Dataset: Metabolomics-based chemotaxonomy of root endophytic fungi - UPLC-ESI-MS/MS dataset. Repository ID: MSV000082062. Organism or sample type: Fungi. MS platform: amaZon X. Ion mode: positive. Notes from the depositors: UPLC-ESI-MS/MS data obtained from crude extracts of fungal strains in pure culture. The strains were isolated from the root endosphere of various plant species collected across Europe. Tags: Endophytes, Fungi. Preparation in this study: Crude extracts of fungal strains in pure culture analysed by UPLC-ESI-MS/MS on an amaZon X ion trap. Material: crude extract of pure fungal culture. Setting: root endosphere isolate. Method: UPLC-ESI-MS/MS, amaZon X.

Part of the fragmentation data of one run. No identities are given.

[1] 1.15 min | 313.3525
100.084|60
123.118|47
135.053|24
137.168|62
145.115|33
151.124|73
159.053|37
164.210|31
171.209|40
191.053|46
207.170|24
215.235|55
227.163|30
237.169|98
240.127|75
255.934|86
257.017|41
260.147|24
293.009|27
294.334|52
296.068|27
297.245|100

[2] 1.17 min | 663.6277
304.866|6
426.929|4
495.215|26
496.259|18
496.991|4
510.803|7
549.258|5
551.284|72
552.297|25
586.397|6
607.332|100
608.348|26
609.384|6
615.890|5
635.428|4
643.852|5
647.397|6
649.929|5

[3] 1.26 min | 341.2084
102.928|18
109.078|50
139.084|26
154.022|45
191.084|26
193.233|23
240.178|41
243.203|25
245.161|26
253.069|30
265.190|34
270.804|58
278.272|26
282.274|100
305.369|25
308.022|23
312.178|59
321.710|30
322.299|68
323.053|17
325.241|22
336.397|15

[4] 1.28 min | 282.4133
107.118|26
111.101|9
123.055|11
128.928|13
133.045|18
135.136|23
149.081|28
153.095|12
163.154|18
177.030|9
189.085|12
190.904|9
195.184|15
198.178|13
205.099|11
212.143|11
247.187|100
257.834|11
263.183|9
264.186|31
264.906|9
265.151|89

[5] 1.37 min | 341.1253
101.036|76
109.084|48
147.022|24
191.146|29
207.178|26
215.178|38
228.834|24
237.116|67
241.021|29
247.253|54
265.150|61
283.335|30
285.226|93
300.021|26
303.334|23
311.272|27
312.077|26
321.943|39
322.220|57
323.029|100
323.249|32
328.022|50

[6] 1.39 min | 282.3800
104.990|6
121.083|22
126.898|6
134.990|7
149.100|35
151.130|14
156.123|7
164.960|6
165.186|16
167.035|12
186.084|6
189.116|6
213.210|5
219.147|7
221.085|5
237.024|11
240.241|5
247.177|93
248.192|17
263.025|19
264.095|13
265.215|100

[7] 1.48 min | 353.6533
206.085|30
214.882|39
215.092|29
215.990|31
227.002|36
234.991|53
240.990|37
268.951|70
269.116|42
305.085|30
307.035|64
307.367|100
309.275|44
320.109|35
326.022|27
330.991|43
332.700|27
334.675|63
335.290|52
336.143|44
336.937|34
337.168|37

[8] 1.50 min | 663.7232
334.078|11
346.053|5
359.242|5
419.927|6
431.147|8
495.252|26
496.313|27
497.330|7
530.960|5
544.234|6
551.235|72
551.750|10
552.243|37
552.405|17
553.354|10
573.807|6
578.303|9
607.370|100
608.389|29
617.044|6
620.803|14
648.805|5

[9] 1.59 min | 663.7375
338.209|5
363.897|7
381.086|5
412.840|7
465.806|7
495.153|7
496.189|11
496.375|7
505.152|5
551.260|65
551.498|7
552.270|35
553.125|5
553.617|5
564.928|5
575.959|5
576.835|5
599.235|7
607.327|100
607.582|12
608.338|40
647.179|5

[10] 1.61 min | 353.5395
109.115|35
176.116|41
209.128|46
214.948|100
267.997|56
268.920|24
292.053|37
292.860|37
297.053|34
304.049|51
305.929|42
307.210|39
308.075|68
310.869|29
316.803|64
319.973|68
330.709|70
332.736|34
334.077|35
335.751|32
336.866|32
337.112|54

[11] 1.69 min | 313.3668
100.049|28
109.138|35
110.151|27
122.142|30
123.060|30
134.928|24
135.990|27
163.210|27
211.178|40
220.127|31
239.081|69
240.147|32
245.898|40
257.268|45
267.123|100
269.281|26
277.115|25
294.741|53
295.118|23
297.148|53
297.896|25
302.848|32

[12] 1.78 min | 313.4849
103.085|25
123.061|85
134.967|34
135.120|25
139.063|37
149.053|31
150.116|82
167.147|25
169.022|28
189.115|36
200.022|60
215.053|25
217.928|25
241.053|32
243.053|59
256.034|69
257.184|100
278.803|26
283.084|32
296.178|31
297.093|85
311.147|55

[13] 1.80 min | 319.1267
144.146|5
204.106|5
211.025|35
212.073|15
235.116|11
241.091|7
247.046|4
248.084|4
265.070|17
282.960|7
299.190|23
300.070|11
301.034|100
301.227|14
302.042|13
313.245|4

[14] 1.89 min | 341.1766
121.116|31
138.991|47
141.116|36
180.959|100
201.147|49
227.022|67
252.209|34
265.223|40
282.237|73
295.147|50
297.178|67
312.094|68
312.679|57
313.047|39
314.272|69
315.268|42
318.928|69
322.090|79
322.344|46
323.138|55
324.889|86
325.169|59

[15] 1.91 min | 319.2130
129.147|7
182.022|4
203.928|6
204.928|5
211.004|50
212.061|16
218.897|13
247.010|8
248.116|5
265.010|32
283.167|23
291.116|4
299.055|11
299.312|15
300.036|11
301.053|100
301.205|9
302.076|24
305.148|7

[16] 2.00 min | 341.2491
109.089|28
111.046|35
123.061|47
135.095|58
160.053|27
163.178|43
165.115|29
215.147|30
235.991|24
244.029|44
265.241|44
266.272|32
277.104|32
282.306|77
285.303|25
297.022|27
304.269|44
311.022|46
312.178|32
321.334|33
322.190|100
325.112|99

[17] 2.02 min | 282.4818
109.149|7
125.147|7
135.151|8
151.085|8
163.125|8
165.109|8
170.046|10
177.154|22
184.178|11
184.902|7
194.974|9
207.137|7
223.086|9
226.175|8
234.959|6
235.275|8
237.147|8
247.184|100
248.159|10
264.027|13
264.234|9
265.237|33

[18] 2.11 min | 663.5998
332.897|8
393.022|7
439.710|12
495.202|36
496.123|8
496.296|15
501.865|7
551.244|100
551.449|18
552.323|65
573.147|6
588.303|10
589.303|8
607.262|92
607.414|8
608.365|29
609.297|15
623.836|10
626.684|8
641.527|13
644.742|24
648.946|8

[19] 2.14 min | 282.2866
109.079|18
110.115|9
110.928|7
119.116|15
135.158|11
137.042|14
139.080|17
149.068|29
151.897|10
154.897|19
163.102|25
165.178|5
177.112|17
192.084|10
198.054|10
220.149|13
223.960|9
245.244|6
247.209|100
263.142|32
265.142|25
266.193|14

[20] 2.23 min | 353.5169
164.978|69
203.991|35
207.118|19
209.084|40
211.116|55
211.991|54
214.845|51
215.066|24
243.084|23
255.084|70
279.021|15
293.959|31
306.092|65
308.090|38
308.333|38
323.116|98
325.115|31
331.959|26
333.958|100
334.834|27
335.148|89
336.103|33

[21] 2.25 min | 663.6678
255.897|6
320.866|4
495.162|15
496.209|37
497.221|15
499.085|6
500.959|5
551.247|46
551.611|7
552.252|40
553.352|5
587.857|4
598.900|5
607.300|100
607.588|8
608.322|34
609.262|4
615.741|5
641.741|5
644.084|10
646.928|5
652.178|5

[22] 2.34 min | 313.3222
109.112|100
111.115|19
149.149|22
165.121|15
169.083|40
227.147|14
237.150|17
238.118|12
239.265|17
239.960|13
253.987|22
256.070|30
257.156|14
257.308|13
264.973|17
267.153|27
268.084|19
269.030|13
269.211|12
287.084|31
294.147|13
297.139|26

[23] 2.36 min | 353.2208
129.022|68
160.022|35
162.021|23
165.011|100
181.899|44
188.053|40
214.934|33
215.090|22
221.954|41
249.990|28
256.272|49
268.835|29
307.137|59
317.022|42
320.990|34
323.022|28
323.902|71
330.877|27
334.044|23
334.246|40
336.163|88
336.680|29

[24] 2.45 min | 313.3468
109.136|100
110.990|18
158.990|18
169.152|38
172.212|70
201.080|40
215.086|28
219.146|43
238.116|20
239.272|20
254.303|26
254.963|19
269.209|41
269.903|28
278.052|18
280.022|24
282.116|23
290.710|18
292.959|21
295.161|18
295.834|18
297.058|20

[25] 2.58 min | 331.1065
169.045|15
311.067|6
313.224|100
314.205|10

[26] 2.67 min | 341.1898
111.145|33
131.116|25
139.012|32
153.116|59
171.053|57
181.084|26
247.272|46
265.262|100
282.150|48
283.928|37
285.197|70
285.772|53
294.179|39
296.178|26
296.991|40
304.274|33
312.024|58
318.678|26
321.366|30
321.897|48
322.268|50
325.209|49

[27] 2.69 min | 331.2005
169.050|8
313.182|100
314.070|10
314.285|15

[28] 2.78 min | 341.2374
148.960|50
170.084|69
205.022|30
207.063|49
208.935|94
224.803|29
228.147|58
255.022|83
265.152|100
276.022|27
277.868|74
282.281|74
283.178|66
284.983|77
289.195|88
295.865|29
304.020|72
318.961|45
322.241|69
323.242|28
324.195|42
329.155|41

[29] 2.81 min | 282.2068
109.093|17
126.084|17
134.054|13
139.083|16
151.078|13
163.140|22
165.022|14
177.143|28
195.084|23
202.897|13
209.241|18
226.203|15
245.053|25
245.282|13
246.178|14
247.233|100
262.052|31
263.052|47
264.210|21
265.059|65
265.265|81
266.177|18

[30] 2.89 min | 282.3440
111.099|26
114.086|43
121.045|20
122.841|17
123.136|21
135.134|20
137.040|43
142.088|15
163.092|54
177.180|27
238.928|23
242.260|15
245.116|20
248.247|16
249.084|13
262.893|26
263.236|16
264.035|11
265.227|100
266.185|28
270.084|12
279.303|27

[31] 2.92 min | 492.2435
211.168|23
278.179|12
305.047|9
350.209|11
365.053|9
394.163|19
411.002|15
412.041|29
415.147|8
420.241|10
428.196|39
429.150|19
431.002|9
448.084|11
455.115|20
456.081|52
457.236|8
473.152|41
474.147|100
474.482|8
476.172|16
477.789|24

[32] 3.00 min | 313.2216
101.022|93
109.064|63
133.116|100
145.081|54
168.983|31
171.085|44
172.147|29
215.240|34
224.993|41
237.187|65
248.961|66
256.740|29
257.209|25
258.168|39
269.271|33
275.928|36
283.307|53
285.120|47
292.928|40
295.065|69
297.095|38
305.792|47

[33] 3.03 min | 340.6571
109.114|51
113.960|23
116.999|23
123.126|87
137.137|48
149.078|32
150.084|23
165.146|27
167.866|26
208.866|24
227.209|22
243.147|45
261.147|32
283.272|23
285.808|35
293.990|22
295.185|49
320.960|33
322.176|100
323.008|31
329.116|28
330.242|43

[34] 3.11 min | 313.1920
109.121|42
117.088|32
123.142|53
157.932|32
169.048|34
172.201|40
207.087|33
209.210|29
211.053|27
214.053|38
215.252|32
217.084|37
221.115|37
257.261|100
269.116|51
291.147|28
293.117|29
296.178|41
297.135|53
299.022|52
302.960|33
310.735|27

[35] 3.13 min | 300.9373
109.140|5
110.872|9
141.021|5
169.011|14
179.991|4
207.116|5
219.116|7
239.181|9
247.060|16
256.991|7
263.209|9
264.959|7
278.803|5
283.067|100
284.133|48
284.990|6

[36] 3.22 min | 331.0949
169.029|14
285.064|5
313.088|100
313.370|6
314.060|17
314.391|5

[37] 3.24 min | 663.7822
349.959|5
392.054|6
407.084|7
419.969|13
495.159|15
496.236|5
519.867|6
528.960|5
529.382|6
537.960|7
543.027|5
551.284|100
552.292|33
572.240|6
600.994|11
607.302|74
608.281|34
616.967|14
618.866|5
623.537|15
626.621|5
636.902|6

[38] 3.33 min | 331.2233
169.126|6
313.106|100
313.239|13
314.106|12

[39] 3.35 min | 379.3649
203.118|73
204.022|21
248.036|19
264.147|10
268.084|26
269.335|12
275.990|13
277.052|9
303.115|9
314.897|14
318.120|9
341.116|11
342.959|24
347.121|100
347.302|27
348.158|77
352.928|13
360.053|20
361.076|76
362.238|17
369.334|10
377.359|15

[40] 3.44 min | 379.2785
136.145|24
183.211|17
202.967|18
203.213|19
220.209|14
225.235|36
239.054|18
248.178|14
253.210|24
278.022|17
293.276|16
311.959|26
314.178|14
315.147|31
316.959|18
318.989|26
324.708|14
347.121|100
352.331|15
356.710|18
361.142|27
361.995|30

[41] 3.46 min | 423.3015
211.116|31
235.865|28
239.209|26
253.928|38
254.991|49
287.903|27
312.054|58
315.053|32
316.929|30
327.742|27
359.004|30
361.207|50
361.968|31
379.199|59
392.147|53
394.710|33
396.080|31
400.809|52
404.141|34
404.403|33
405.151|100
407.338|58

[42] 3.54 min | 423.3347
211.897|24
227.928|18
232.211|20
248.897|27
303.991|26
310.116|31
334.076|74
336.106|44
336.315|24
337.016|29
348.974|75
362.267|19
363.908|25
369.322|18
377.023|36
378.142|72
379.122|68
392.334|35
404.025|100
405.187|34
406.222|44
407.238|48

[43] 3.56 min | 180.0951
152.023|100
152.253|44
154.397|95
159.929|20

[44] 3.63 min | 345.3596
169.064|15
313.063|100
314.063|16
327.094|7

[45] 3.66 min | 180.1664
152.190|100
161.991|65

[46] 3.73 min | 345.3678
169.057|15
313.060|100
314.059|15
327.124|10

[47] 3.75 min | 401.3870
133.066|100
134.143|18
145.027|28
171.039|16
177.151|28
177.866|15
189.035|42
189.933|18
195.024|37
200.044|25
215.010|53
222.210|25
239.175|26
251.082|71
263.147|16
295.117|32
313.193|51
323.997|15
357.126|49
383.078|56
384.045|26
385.168|34

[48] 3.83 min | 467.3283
198.991|18
256.147|27
273.085|27
286.990|20
351.209|21
358.210|21
379.161|18
389.803|17
403.897|20
421.030|18
421.941|62
423.177|100
424.106|17
424.264|22
430.958|29
431.882|25
437.264|24
443.724|17
448.138|73
448.976|37
450.118|38
450.960|25

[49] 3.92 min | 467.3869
159.053|23
187.115|21
222.834|22
263.098|24
296.991|27
313.224|38
335.178|21
360.053|25
361.206|31
377.099|49
379.079|23
407.253|60
418.116|50
420.131|28
423.062|67
423.271|31
424.213|67
436.113|36
447.084|21
448.201|42
449.102|100
450.222|38

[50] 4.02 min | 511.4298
213.061|13
259.035|8
270.053|8
345.304|9
359.989|7
379.088|11
405.203|14
423.143|13
424.157|9
449.207|11
467.205|100
468.146|21
469.209|6
477.205|7
483.928|6
491.197|39
492.211|93
493.144|36
494.044|29
495.256|7
498.742|8
509.208|7

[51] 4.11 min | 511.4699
243.241|23
256.949|16
264.928|17
273.053|24
283.053|19
301.049|24
337.209|26
363.115|19
379.155|31
380.247|15
436.897|15
449.228|14
457.085|19
465.167|16
466.147|21
467.146|100
468.257|38
474.995|17
476.084|19
477.104|34
493.108|33
494.223|23

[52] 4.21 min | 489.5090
145.032|41
177.085|88
189.037|42
195.095|34
215.054|47
238.987|33
239.286|24
251.115|34
283.181|32
295.143|36
326.147|27
383.235|35
401.220|61
427.102|33
431.105|24
445.194|100
446.259|24
455.111|28
470.117|34
470.879|34
471.254|40
473.241|56

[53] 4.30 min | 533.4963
175.015|16
177.039|79
188.991|18
214.871|19
215.055|25
221.120|39
232.991|18
239.087|68
251.132|52
283.128|87
295.103|64
309.115|27
327.113|28
339.130|37
383.136|28
401.286|33
427.243|36
445.230|100
446.175|17
489.197|77
515.185|37
516.290|16

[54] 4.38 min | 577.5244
171.092|41
177.118|100
188.835|37
189.117|43
195.106|49
215.097|60
220.810|34
221.147|31
239.054|28
259.117|26
261.960|27
283.093|54
339.172|46
383.165|48
401.235|25
445.173|46
471.231|42
489.350|50
515.281|29
533.185|71
534.237|27
559.239|45

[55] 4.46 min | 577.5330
177.092|46
189.007|43
215.104|62
221.086|42
239.184|52
251.072|25
264.829|20
265.081|18
283.085|100
295.133|40
327.115|43
339.119|60
371.173|48
383.171|59
427.151|20
445.163|58
471.170|26
482.835|20
489.175|86
533.229|88
559.087|41
560.127|17

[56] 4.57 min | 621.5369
177.086|65
189.086|69
215.072|58
220.978|46
238.959|25
239.158|24
283.152|77
284.210|46
295.132|43
327.127|27
339.154|70
357.118|32
383.190|35
427.131|100
428.084|40
445.255|47
471.159|31
515.252|32
533.203|53
577.248|84
579.112|26
603.386|24

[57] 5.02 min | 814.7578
490.988|4
709.288|4
796.953|11
797.377|100
798.401|24

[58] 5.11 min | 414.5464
145.086|13
162.141|11
195.053|12
253.167|11
256.183|13
276.991|14
314.116|14
343.112|23
352.897|12
355.148|12
356.081|10
366.110|12
370.195|11
382.941|11
388.184|16
393.443|10
395.027|16
396.331|100
397.061|39
397.252|17
398.250|51
406.680|13

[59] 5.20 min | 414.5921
131.077|15
141.035|13
145.098|12
155.166|14
157.143|33
183.029|16
189.245|9
197.123|18
199.112|10
201.046|10
225.180|9
301.117|11
343.275|100
344.308|36
355.287|10
357.277|12
371.264|22
396.287|90
397.346|18
398.280|27
399.261|43
412.263|16

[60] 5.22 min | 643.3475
323.041|37
324.053|31
361.015|34
427.233|49
491.898|49
520.917|28
533.459|41
550.585|35
555.201|28
556.005|33
571.469|32
580.493|28
581.166|53
596.803|28
599.214|100
606.016|42
606.941|41
608.332|27
614.256|42
624.078|66
624.867|58
625.205|28

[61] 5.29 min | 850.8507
378.360|5
396.321|23
397.283|6
558.333|6
704.432|100
705.363|54
706.395|12

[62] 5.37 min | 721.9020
394.261|5
396.266|7
397.320|4
412.329|25
413.314|8
414.294|34
415.312|10
574.328|53
575.312|29
576.318|100
577.307|34
704.358|16
705.430|6
720.392|64

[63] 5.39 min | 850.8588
353.129|4
396.278|26
397.336|12
559.395|6
612.057|4
654.022|4
674.773|4
702.453|9
704.427|100
705.451|39
706.435|18
738.970|4
786.020|8
787.029|4
813.842|6
